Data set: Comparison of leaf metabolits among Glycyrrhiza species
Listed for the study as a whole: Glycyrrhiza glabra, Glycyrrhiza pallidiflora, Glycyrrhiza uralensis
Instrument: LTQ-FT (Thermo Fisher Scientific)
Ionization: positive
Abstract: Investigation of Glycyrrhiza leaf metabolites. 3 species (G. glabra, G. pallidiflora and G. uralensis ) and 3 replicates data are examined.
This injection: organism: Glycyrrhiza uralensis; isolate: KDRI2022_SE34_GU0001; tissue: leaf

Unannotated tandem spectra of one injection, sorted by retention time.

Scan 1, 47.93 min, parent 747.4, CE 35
[469.2]=100 | [519.3]=69

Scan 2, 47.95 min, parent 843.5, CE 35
[535.3]=100 | [549.3]=85 | [551.2]=23 | [533.3]=16 | [773.4]=11 | [465.2]=7 | [745.4]=5 | [705.3]=5 | [681.5]=3

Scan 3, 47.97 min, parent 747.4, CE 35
[469.2]=100 | [519.3]=65

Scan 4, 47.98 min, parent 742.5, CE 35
[545.3]=100 | [527.5]=32 | [689.4]=18 | [693.4]=16 | [607.2]=15 | [707.2]=8 | [655.8]=7 | [673.4]=7 | [563.4]=6 | [285.2]=5 | [687.2]=5 | [435.3]=5 | [671.4]=5 | [724.6]=4 | [684.4]=4

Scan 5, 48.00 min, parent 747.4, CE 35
[469.2]=100 | [519.3]=64

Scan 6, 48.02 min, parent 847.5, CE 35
[519.3]=100 | [569.4]=53 | [537.3]=14 | [551.2]=11 | [535.3]=10 | [351.3]=6 | [553.4]=6 | [777.5]=5 | [749.5]=4 | [685.4]=3

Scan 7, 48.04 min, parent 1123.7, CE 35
[1065.6]=100 | [1105.7]=23 | [994.6]=8 | [1095.7]=4 | [1037.6]=3 | [1066.6]=3

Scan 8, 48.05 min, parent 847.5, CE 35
[519.3]=100 | [569.3]=57 | [537.4]=13 | [551.3]=12 | [351.3]=8 | [535.3]=8 | [777.5]=6 | [553.3]=5 | [691.4]=5 | [749.5]=4 | [520.4]=3 | [685.5]=3

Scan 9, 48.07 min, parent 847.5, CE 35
[519.3]=100 | [569.3]=53 | [551.3]=13 | [537.3]=12 | [351.3]=9 | [535.3]=9 | [777.5]=6 | [553.4]=5 | [691.4]=4 | [749.5]=4

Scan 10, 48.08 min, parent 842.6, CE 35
[549.3]=100 | [535.3]=76 | [533.3]=46 | [534.4]=22 | [551.4]=19 | [550.3]=12 | [681.4]=6 | [465.3]=6 | [773.4]=5 | [745.6]=5 | [824.5]=3

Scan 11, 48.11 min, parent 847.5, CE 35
[519.3]=100 | [569.4]=57 | [537.3]=10 | [351.3]=9 | [551.3]=8 | [777.5]=7 | [535.3]=7 | [553.3]=5 | [749.4]=4 | [520.5]=3 | [691.6]=3 | [685.6]=3

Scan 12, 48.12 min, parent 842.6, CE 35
[549.3]=100 | [533.3]=73 | [535.3]=57 | [534.2]=33 | [550.3]=29 | [551.4]=20 | [745.5]=4 | [705.5]=4 | [773.5]=3

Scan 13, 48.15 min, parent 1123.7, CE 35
[1065.6]=100 | [1105.6]=26 | [994.6]=7 | [1037.6]=4 | [1095.6]=4 | [1066.5]=3

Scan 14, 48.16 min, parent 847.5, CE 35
[519.3]=100 | [569.3]=68 | [551.3]=11 | [351.3]=10 | [537.4]=9 | [777.4]=6 | [535.3]=6 | [685.5]=5 | [553.4]=4 | [691.5]=4 | [749.6]=4

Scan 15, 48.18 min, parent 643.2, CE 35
[583.3]=100 | [615.3]=16 | [555.3]=15 | [611.2]=3

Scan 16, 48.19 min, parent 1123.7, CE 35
[1065.6]=100 | [1105.7]=25 | [994.7]=7 | [1037.6]=4 | [1095.7]=4 | [1066.7]=3

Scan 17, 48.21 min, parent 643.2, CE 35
[583.3]=100 | [615.2]=17 | [555.3]=16 | [611.2]=3

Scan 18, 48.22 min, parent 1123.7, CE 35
[1065.6]=100 | [1105.7]=24 | [994.6]=7 | [1037.7]=4 | [1095.7]=4 | [1066.6]=3

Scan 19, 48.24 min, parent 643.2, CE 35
[583.3]=100 | [615.2]=16 | [555.3]=15 | [611.2]=3

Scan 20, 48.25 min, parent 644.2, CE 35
[584.3]=100 | [583.5]=18 | [616.3]=17 | [556.4]=15 | [612.3]=4 | [615.5]=3

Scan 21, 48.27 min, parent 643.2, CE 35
[583.3]=100 | [615.2]=18 | [555.3]=16 | [611.1]=3

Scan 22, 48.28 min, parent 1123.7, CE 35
[1065.6]=100 | [1105.7]=25 | [994.6]=7 | [1037.6]=4 | [1095.6]=4

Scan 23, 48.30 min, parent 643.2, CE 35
[583.3]=100 | [615.2]=18 | [555.4]=16 | [611.2]=3

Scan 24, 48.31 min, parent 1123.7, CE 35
[1065.6]=100 | [1105.6]=25 | [994.6]=7 | [1037.7]=4 | [1066.5]=3 | [1095.6]=3

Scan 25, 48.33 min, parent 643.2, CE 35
[583.2]=100 | [615.2]=19 | [555.3]=15 | [611.1]=4

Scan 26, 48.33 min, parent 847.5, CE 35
[569.3]=100 | [519.3]=69 | [351.3]=7 | [551.3]=6 | [777.6]=4 | [570.3]=3 | [537.4]=3

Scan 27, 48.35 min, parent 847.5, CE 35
[569.3]=100 | [519.3]=58 | [351.2]=5 | [551.3]=4 | [777.4]=4

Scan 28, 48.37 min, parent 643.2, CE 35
[583.3]=100 | [615.3]=19 | [555.3]=15 | [611.3]=3

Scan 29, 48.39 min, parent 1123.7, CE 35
[1065.6]=100 | [1105.7]=23 | [994.6]=9 | [1037.6]=3 | [1066.6]=3 | [1095.6]=3

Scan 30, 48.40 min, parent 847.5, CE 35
[569.3]=100 | [519.3]=57 | [351.3]=6 | [760.5]=5 | [777.6]=5 | [499.4]=3 | [551.3]=3

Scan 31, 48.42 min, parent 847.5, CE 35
[569.3]=100 | [519.3]=50 | [760.5]=7 | [351.3]=6 | [828.5]=4 | [777.5]=4 | [761.5]=3

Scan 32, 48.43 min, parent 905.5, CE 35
[681.3]=100 | [627.3]=82 | [743.4]=16 | [465.2]=11 | [519.4]=9 | [405.2]=3

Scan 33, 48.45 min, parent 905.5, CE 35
[627.3]=100 | [681.4]=98 | [743.4]=18 | [465.3]=12 | [519.3]=8 | [405.2]=4

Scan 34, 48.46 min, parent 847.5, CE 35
[569.3]=100 | [519.3]=47 | [760.5]=22 | [761.4]=16 | [828.5]=9 | [829.4]=6 | [552.3]=6 | [536.4]=5 | [777.4]=4 | [351.3]=4 | [551.3]=4 | [535.4]=4 | [748.5]=4 | [759.5]=3 | [499.3]=3 | [553.4]=3 | [749.5]=3

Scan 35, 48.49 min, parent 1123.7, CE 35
[1065.6]=100 | [1105.6]=24 | [994.6]=8 | [1037.6]=4 | [1095.7]=4 | [1066.6]=3

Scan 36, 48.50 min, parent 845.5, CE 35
[759.4]=100 | [827.5]=30 | [535.3]=15 | [551.3]=13 | [747.5]=11 | [775.4]=4 | [707.4]=3

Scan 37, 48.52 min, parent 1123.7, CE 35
[1065.6]=100 | [1105.7]=25 | [994.6]=7 | [1037.6]=4 | [1095.7]=4 | [1066.6]=3

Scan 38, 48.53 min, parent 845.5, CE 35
[759.4]=100 | [827.5]=29 | [535.5]=13 | [551.3]=12 | [747.4]=12 | [775.4]=4 | [707.4]=3

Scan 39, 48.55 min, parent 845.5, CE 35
[759.4]=100 | [827.5]=31 | [535.3]=15 | [551.4]=14 | [747.4]=10 | [707.4]=3 | [689.4]=3 | [775.5]=3

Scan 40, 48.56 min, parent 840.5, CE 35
[549.3]=100 | [533.4]=75

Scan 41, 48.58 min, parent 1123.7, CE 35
[1065.6]=100 | [1105.7]=24 | [994.6]=7 | [1095.6]=4 | [1037.7]=4

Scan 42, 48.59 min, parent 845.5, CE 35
[759.4]=100 | [827.5]=31 | [535.3]=15 | [551.3]=12 | [747.4]=10 | [707.4]=3 | [775.4]=3

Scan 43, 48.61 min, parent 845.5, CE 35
[759.4]=100 | [827.5]=30 | [535.3]=16 | [551.3]=14 | [747.4]=11 | [689.4]=3 | [729.5]=3

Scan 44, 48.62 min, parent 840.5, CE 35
[549.4]=100 | [533.4]=70 | [780.6]=5 | [808.7]=5 | [823.0]=4 | [605.3]=4 | [371.3]=3 | [639.6]=3 | [532.8]=3

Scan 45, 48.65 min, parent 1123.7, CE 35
[1065.6]=100 | [1105.7]=24 | [994.6]=7 | [1037.6]=4 | [1095.6]=4 | [1066.6]=4

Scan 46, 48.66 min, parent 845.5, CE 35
[759.4]=100 | [827.5]=29 | [535.4]=20 | [551.3]=16 | [747.4]=10 | [707.4]=4 | [775.4]=4 | [533.3]=3 | [799.5]=3

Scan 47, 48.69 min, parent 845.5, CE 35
[759.4]=100 | [827.5]=28 | [535.3]=26 | [551.3]=21 | [747.4]=13 | [707.3]=4 | [533.4]=4 | [775.4]=4 | [758.4]=3 | [826.7]=3 | [553.4]=3

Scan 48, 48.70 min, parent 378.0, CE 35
[310.0]=100

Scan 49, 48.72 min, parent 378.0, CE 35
[310.0]=100

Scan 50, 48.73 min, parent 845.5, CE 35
[759.5]=100 | [535.3]=34 | [551.3]=34 | [827.5]=33 | [747.4]=13 | [553.3]=7 | [533.3]=7 | [826.5]=7 | [519.4]=4 | [775.4]=4 | [799.5]=3 | [707.4]=3 | [453.3]=3 | [683.6]=3 | [536.3]=3

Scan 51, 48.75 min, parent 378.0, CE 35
[310.0]=100

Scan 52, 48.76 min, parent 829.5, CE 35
[535.3]=100 | [759.4]=7 | [465.2]=4

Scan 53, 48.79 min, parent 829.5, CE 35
[535.3]=100 | [759.4]=8 | [465.3]=4

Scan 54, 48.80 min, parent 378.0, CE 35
[310.0]=100

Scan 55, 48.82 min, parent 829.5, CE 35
[535.3]=100 | [759.4]=8 | [465.2]=5

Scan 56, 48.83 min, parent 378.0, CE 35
[310.0]=100

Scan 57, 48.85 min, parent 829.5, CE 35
[535.3]=100 | [759.4]=9 | [465.3]=6

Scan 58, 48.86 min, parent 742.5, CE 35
[545.3]=100 | [563.2]=58 | [335.4]=24 | [693.4]=22 | [562.4]=13 | [285.3]=13 | [655.7]=9 | [267.3]=7 | [527.4]=7 | [561.3]=7 | [607.4]=6 | [699.0]=5 | [696.0]=4 | [667.9]=4 | [689.6]=4 | [575.6]=4 | [724.7]=4 | [626.8]=3

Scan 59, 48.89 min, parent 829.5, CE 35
[535.3]=100 | [759.4]=9 | [465.3]=5

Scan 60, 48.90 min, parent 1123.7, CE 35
[1065.6]=100 | [1105.7]=25 | [994.6]=7 | [1037.7]=4 | [1095.6]=4 | [1066.6]=3
